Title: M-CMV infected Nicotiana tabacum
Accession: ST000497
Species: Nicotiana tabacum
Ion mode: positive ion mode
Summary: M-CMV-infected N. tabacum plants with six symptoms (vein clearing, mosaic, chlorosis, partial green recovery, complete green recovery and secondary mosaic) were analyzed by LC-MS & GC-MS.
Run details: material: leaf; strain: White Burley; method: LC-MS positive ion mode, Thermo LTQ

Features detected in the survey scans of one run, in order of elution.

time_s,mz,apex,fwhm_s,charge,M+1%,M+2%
256,162.1,1.9e4,22,-,-,-
257,954.6,3.6e4,1,1,70,-
257,346.3,2.0e4,2,-,-,-
257,347.3,1.7e4,2,-,-,-
257,362.4,1.6e4,5,-,-,-
257,338.2,1.3e4,3,-,-,-
257,640.0,3.1e4,2,-,-,-
257,268.1,2.8e4,2,-,-,-
257,295.2,2.6e4,6,-,-,-
257,433.4,2.0e4,2,-,-,-
257,298.2,1.8e4,4,-,-,-
257,646.5,1.5e4,3,-,-,-
257,440.7,1.4e4,2,-,-,-
257,393.4,1.3e4,2,-,-,-
259,323.3,3.4e4,2,-,-,-
259,92.2,4.0e4,19,-,-,-
259,226.0,3.7e4,2,-,-,-
259,390.3,3.1e4,2,-,-,-
259,520.0,2.2e4,2,1,47,25
259,406.3,1.8e4,2,-,-,-
259,282.2,1.6e4,3,-,-,-
259,857.4,1.3e4,4,-,-,-
260,405.2,3.2e4,2,-,-,-
260,404.3,1.7e4,3,-,-,-
260,493.3,4.8e4,2,1,40,-
260,381.4,3.9e4,2,1,32,-
260,300.2,2.7e4,2,-,-,-
260,315.3,2.2e4,2,-,-,-
260,494.2,2.1e4,4,-,-,-
260,551.3,1.5e4,3,1,50,-
260,235.0,1.5e4,10,-,-,-
260,344.3,1.4e4,3,-,-,-
260,376.3,1.3e4,3,-,-,-
260,244.2,1.3e4,3,-,-,-
261,115.1,3.3e4,32,-,-,-
261,375.3,1.7e4,3,-,-,-
261,86.4,5.0e4,4,-,-,-
261,331.3,1.9e4,2,-,-,-
261,285.3,1.8e4,3,-,-,-
261,312.3,1.3e4,3,-,-,-
